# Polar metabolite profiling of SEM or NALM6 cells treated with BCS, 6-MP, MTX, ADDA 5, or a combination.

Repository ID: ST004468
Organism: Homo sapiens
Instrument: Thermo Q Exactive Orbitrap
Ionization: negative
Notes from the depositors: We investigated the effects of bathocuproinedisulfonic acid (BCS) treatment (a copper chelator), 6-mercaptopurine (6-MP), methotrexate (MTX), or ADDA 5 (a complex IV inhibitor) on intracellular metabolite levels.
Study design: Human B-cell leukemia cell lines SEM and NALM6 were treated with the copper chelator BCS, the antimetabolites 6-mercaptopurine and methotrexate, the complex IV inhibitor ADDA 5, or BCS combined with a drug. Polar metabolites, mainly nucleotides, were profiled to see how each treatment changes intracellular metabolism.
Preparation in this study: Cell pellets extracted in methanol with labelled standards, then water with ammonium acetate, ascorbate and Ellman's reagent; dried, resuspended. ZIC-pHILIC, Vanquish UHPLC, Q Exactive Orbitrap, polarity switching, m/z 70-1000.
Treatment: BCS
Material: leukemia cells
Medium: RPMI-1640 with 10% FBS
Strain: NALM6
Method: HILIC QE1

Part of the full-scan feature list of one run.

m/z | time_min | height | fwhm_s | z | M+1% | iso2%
335.044 | 7.65 | 3.1e6 | 4 | 1 | 14 | -
309.064 | 7.65 | 3.1e6 | 4 | - | - | -
249.062 | 7.65 | 2.7e6 | 4 | 1 | 12 | -
307.048 | 7.65 | 2.7e6 | 4 | 1 | 19 | -
215.033 | 7.65 | 2.6e6 | 5 | - | - | -
245.031 | 7.65 | 2.5e6 | 5 | - | - | -
439.091 | 7.65 | 2.4e6 | 4 | 1 | 19 | -
127.004 | 7.65 | 2.3e6 | 6 | - | - | -
123.999 | 7.65 | 2.1e6 | 6 | - | - | -
117.019 | 7.65 | 2.0e6 | 6 | - | - | -
383.065 | 7.65 | 2.0e6 | 4 | 1 | 14 | -
137.036 | 7.65 | 2.0e6 | 6 | - | - | -
190.036 | 7.65 | 1.9e6 | 6 | - | - | -
291.073 | 7.65 | 1.9e6 | 5 | - | - | -
192.023 | 7.65 | 1.9e6 | 5 | - | - | -
365.994 | 7.65 | 1.8e6 | 3 | 1 | 13 | -
247.046 | 7.65 | 1.8e6 | 6 | 1 | 11 | -
402.014 | 7.65 | 1.8e6 | 4 | 1 | 14 | -
141.020 | 7.65 | 1.6e6 | 6 | - | - | -
155.993 | 7.65 | 1.6e6 | 5 | - | - | -
352.058 | 7.65 | 1.6e6 | 3 | - | - | -
363.038 | 7.65 | 1.5e6 | 4 | - | - | -
379.033 | 7.65 | 1.4e6 | 5 | 1 | 15 | -
133.014 | 7.65 | 1.4e6 | 6 | - | - | -
283.988 | 7.65 | 1.4e6 | 4 | 1 | 17 | -
233.067 | 7.65 | 1.3e6 | 6 | - | - | -
562.954 | 7.65 | 1.3e6 | 3 | - | - | -
229.977 | 7.65 | 1.3e6 | 4 | - | - | -
261.062 | 7.65 | 1.3e6 | 6 | - | - | -
277.057 | 7.65 | 1.3e6 | 6 | - | - | -
231.051 | 7.65 | 1.3e6 | 4 | - | - | -
210.983 | 7.65 | 1.3e6 | 6 | - | - | -
259.985 | 7.65 | 1.3e6 | 4 | - | - | -
698.080 | 7.65 | 1.2e6 | 8 | 1 | 24 | -
143.035 | 7.65 | 1.2e6 | 5 | - | - | -
276.988 | 7.65 | 1.2e6 | 3 | - | - | -
266.089 | 7.65 | 1.2e6 | 6 | - | - | -
149.036 | 7.65 | 1.2e6 | 15 | - | - | -
426.938 | 7.65 | 1.2e6 | 4 | 1 | 19 | -
235.046 | 7.65 | 1.2e6 | 5 | - | - | -
181.992 | 7.65 | 1.2e6 | 5 | - | - | -
263.041 | 7.65 | 1.1e6 | 4 | - | - | -
484.020 | 7.65 | 1.1e6 | 6 | 1 | 30 | -
249.025 | 7.65 | 1.1e6 | 3 | - | - | -
88.040 | 7.65 | 1.1e6 | 6 | - | - | -
341.079 | 7.65 | 1.1e6 | 4 | - | - | -
133.041 | 7.65 | 1.1e6 | 5 | - | - | -
122.025 | 7.65 | 1.1e6 | 6 | - | - | -
271.058 | 7.65 | 1.0e6 | 8 | 1 | 23 | 19
276.073 | 7.65 | 9.8e5 | 8 | - | - | -
390.038 | 7.65 | 9.8e5 | 4 | - | - | -
166.014 | 7.65 | 9.4e5 | 6 | - | - | -
141.031 | 7.65 | 8.9e5 | 5 | - | - | -
193.036 | 7.65 | 8.8e5 | 5 | - | - | -
306.052 | 7.65 | 8.7e5 | 3 | - | - | -
336.063 | 7.65 | 8.7e5 | 5 | - | - | -
349.998 | 7.65 | 8.6e5 | 4 | - | - | -
212.003 | 7.65 | 8.4e5 | 6 | - | - | -
245.972 | 7.65 | 8.4e5 | 3 | - | - | -
170.009 | 7.65 | 8.2e5 | 8 | - | - | -
345.028 | 7.65 | 8.1e5 | 5 | - | - | -
139.051 | 7.65 | 8.0e5 | 5 | - | - | -
275.041 | 7.65 | 8.0e5 | 5 | - | - | -
334.047 | 7.65 | 7.9e5 | 3 | - | - | -
451.091 | 7.65 | 7.9e5 | 3 | - | - | -
341.976 | 7.65 | 7.7e5 | 6 | - | - | -
361.023 | 7.65 | 7.7e5 | 3 | - | - | -
578.949 | 7.65 | 7.7e5 | 3 | - | - | -
222.999 | 7.65 | 7.6e5 | 5 | - | - | -
308.068 | 7.65 | 7.6e5 | 3 | - | - | -
229.036 | 7.65 | 7.2e5 | 3 | - | - | -
185.987 | 7.65 | 7.2e5 | 6 | - | - | -
198.004 | 7.65 | 7.1e5 | 6 | - | - | -
230.067 | 7.65 | 6.8e5 | 5 | - | - | -
465.070 | 7.65 | 6.7e5 | 6 | 1 | 4 | -
586.993 | 7.65 | 6.7e5 | 3 | 1 | 31 | -
380.065 | 7.65 | 6.5e5 | 4 | - | - | -
469.101 | 7.65 | 6.4e5 | 3 | - | - | -
419.064 | 7.65 | 6.3e5 | 6 | - | - | -
576.033 | 7.65 | 6.2e5 | 9 | - | - | -
272.089 | 7.65 | 6.2e5 | 6 | - | - | -
274.058 | 7.65 | 6.0e5 | 5 | - | - | -
269.015 | 7.65 | 6.0e5 | 4 | - | - | -
262.057 | 7.65 | 5.9e5 | 5 | - | - | -
260.993 | 7.65 | 5.8e5 | 4 | - | - | -
362.994 | 7.65 | 5.7e5 | 6 | 1 | 5 | -
279.054 | 7.65 | 5.6e5 | 3 | - | - | -
251.078 | 7.65 | 5.5e5 | 5 | - | - | -
362.042 | 7.65 | 5.4e5 | 3 | - | - | -
438.095 | 7.65 | 5.4e5 | 5 | - | - | -
337.014 | 7.65 | 5.4e5 | 4 | - | - | -
94.925 | 7.65 | 5.4e5 | 5 | - | - | -
286.003 | 7.65 | 5.2e5 | 3 | - | - | -
137.024 | 7.65 | 5.1e5 | 6 | - | - | -
284.042 | 7.65 | 4.9e5 | 6 | - | - | -
382.068 | 7.65 | 4.8e5 | 4 | - | - | -
325.042 | 7.65 | 4.8e5 | 8 | - | - | -
325.998 | 7.65 | 4.7e5 | 4 | - | - | -
246.063 | 7.65 | 4.7e5 | 4 | - | - | -
259.046 | 7.65 | 4.6e5 | 4 | - | - | -
454.057 | 7.65 | 4.6e5 | 4 | - | - | -
289.068 | 7.65 | 4.5e5 | 3 | - | - | -
405.069 | 7.65 | 4.5e5 | 4 | - | - | -
293.052 | 7.65 | 4.5e5 | 6 | - | - | -
338.046 | 7.65 | 4.4e5 | 6 | - | - | -
305.033 | 7.65 | 4.3e5 | 4 | - | - | -
222.992 | 7.65 | 4.2e5 | 3 | - | - | -
280.973 | 7.65 | 4.2e5 | 4 | - | - | -
289.057 | 7.65 | 4.1e5 | 4 | - | - | -
244.023 | 7.65 | 4.1e5 | 5 | - | - | -
428.096 | 7.65 | 4.0e5 | 5 | - | - | -
331.073 | 7.68 | 4.5e6 | 5 | 1 | 12 | 5
255.993 | 7.68 | 3.2e6 | 6 | 1 | 8 | -
383.986 | 7.68 | 2.9e6 | 5 | - | - | -
320.063 | 7.68 | 2.6e6 | 5 | 1 | 24 | 1
435.079 | 7.68 | 2.0e6 | 5 | - | - | -
226.013 | 7.68 | 1.2e6 | 6 | - | - | -
302.052 | 7.68 | 1.1e6 | 5 | 1 | 23 | -
228.010 | 7.68 | 4.6e5 | 6 | - | - | -
280.029 | 7.68 | 4.4e5 | 6 | - | - | -
293.063 | 7.68 | 4.1e5 | 6 | - | - | -
276.988 | 7.73 | 5.5e5 | 3 | - | - | -
127.051 | 7.81 | 6.3e6 | 6 | 1 | 5 | -
383.986 | 7.81 | 6.3e6 | 3 | 1 | 13 | 7
94.981 | 7.81 | 6.2e6 | 8 | - | - | -
563.949 | 7.81 | 6.1e6 | 3 | 1 | 21 | 12
245.031 | 7.81 | 5.8e6 | 4 | 1 | 8 | -
331.073 | 7.81 | 5.6e6 | 3 | 1 | 15 | -
169.992 | 7.81 | 4.9e6 | 6 | - | - | -
151.004 | 7.81 | 4.7e6 | 6 | - | - | -
217.047 | 7.81 | 4.3e6 | 6 | - | - | -
265.057 | 7.81 | 3.8e6 | 5 | - | - | -
138.986 | 7.81 | 3.6e6 | 6 | - | - | -
364.992 | 7.81 | 3.6e6 | 3 | 1 | 33 | 10
228.994 | 7.81 | 2.9e6 | 3 | - | - | -
382.966 | 7.81 | 2.9e6 | 3 | 1 | 18 | -
335.017 | 7.81 | 2.9e6 | 3 | 1 | 16 | -
349.059 | 7.81 | 2.9e6 | 4 | 1 | 12 | -
435.079 | 7.81 | 2.8e6 | 4 | 1 | 15 | 9
276.988 | 7.81 | 2.6e6 | 3 | - | - | -
335.063 | 7.81 | 2.4e6 | 3 | - | - | -
106.996 | 7.81 | 2.3e6 | 6 | - | - | -
197.808 | 7.81 | 2.3e6 | 5 | - | - | -
195.811 | 7.81 | 2.1e6 | 5 | - | - | -
337.042 | 7.81 | 2.0e6 | 3 | 1 | 13 | -
540.055 | 7.81 | 2.0e6 | 4 | 1 | 21 | -
391.033 | 7.81 | 2.0e6 | 3 | 1 | 15 | -
152.989 | 7.81 | 1.8e6 | 6 | - | - | -
662.104 | 7.81 | 1.8e6 | 5 | 1 | 19 | -
203.020 | 7.81 | 1.7e6 | 6 | - | - | -
320.063 | 7.81 | 1.7e6 | 5 | - | - | -
350.976 | 7.81 | 1.6e6 | 3 | - | - | -
426.938 | 7.81 | 1.6e6 | 3 | - | - | -
260.993 | 7.81 | 1.5e6 | 3 | - | - | -
247.046 | 7.81 | 1.5e6 | 3 | - | - | -
167.044 | 7.81 | 1.5e6 | 6 | - | - | -
181.992 | 7.81 | 1.4e6 | 6 | - | - | -
245.972 | 7.81 | 1.4e6 | 3 | - | - | -
335.044 | 7.81 | 1.4e6 | 3 | - | - | -
229.987 | 7.81 | 1.4e6 | 3 | - | - | -
261.062 | 7.81 | 1.3e6 | 3 | 1 | 7 | -
703.997 | 7.81 | 1.3e6 | 6 | - | - | -
110.991 | 7.81 | 1.2e6 | 8 | - | - | -
363.039 | 7.81 | 1.2e6 | 3 | - | - | -
130.015 | 7.81 | 1.2e6 | 10 | - | - | -
249.062 | 7.81 | 1.2e6 | 4 | - | - | -
410.961 | 7.81 | 1.2e6 | 4 | - | - | -
138.002 | 7.81 | 1.2e6 | 6 | - | - | -
302.053 | 7.81 | 1.2e6 | 3 | - | - | -
291.073 | 7.81 | 1.2e6 | 4 | - | - | -
275.014 | 7.81 | 1.2e6 | 3 | 1 | 22 | -
333.028 | 7.81 | 1.1e6 | 3 | - | - | -
409.099 | 7.81 | 1.1e6 | 3 | - | - | -
277.057 | 7.81 | 1.1e6 | 3 | - | - | -
229.977 | 7.81 | 1.1e6 | 3 | - | - | -
199.036 | 7.81 | 1.1e6 | 6 | - | - | -
168.984 | 7.81 | 1.1e6 | 6 | - | - | -
151.051 | 7.81 | 1.1e6 | 8 | - | - | -
263.041 | 7.81 | 1.1e6 | 3 | - | - | -
317.033 | 7.81 | 1.0e6 | 4 | - | - | -
136.041 | 7.81 | 1.0e6 | 10 | - | - | -
266.089 | 7.81 | 9.6e5 | 4 | - | - | -
206.031 | 7.81 | 9.4e5 | 6 | - | - | -
169.062 | 7.81 | 9.3e5 | 8 | - | - | -
276.073 | 7.81 | 8.9e5 | 3 | - | - | -
109.041 | 7.81 | 8.8e5 | 19 | - | - | -
339.058 | 7.81 | 8.8e5 | 3 | - | - | -
167.005 | 7.81 | 8.7e5 | 6 | - | - | -
362.994 | 7.81 | 8.6e5 | 3 | - | - | -
278.999 | 7.81 | 8.4e5 | 4 | - | - | -
233.067 | 7.81 | 8.3e5 | 3 | - | - | -
287.041 | 7.81 | 8.3e5 | 3 | - | - | -
184.992 | 7.81 | 8.3e5 | 6 | - | - | -
319.048 | 7.81 | 8.3e5 | 3 | - | - | -
231.063 | 7.81 | 8.3e5 | 4 | - | - | -
292.068 | 7.81 | 8.2e5 | 3 | - | - | -
272.089 | 7.81 | 8.0e5 | 3 | - | - | -
123.009 | 7.81 | 7.9e5 | 10 | - | - | -
121.041 | 7.81 | 7.8e5 | 15 | - | - | -
334.077 | 7.81 | 7.7e5 | 3 | - | - | -
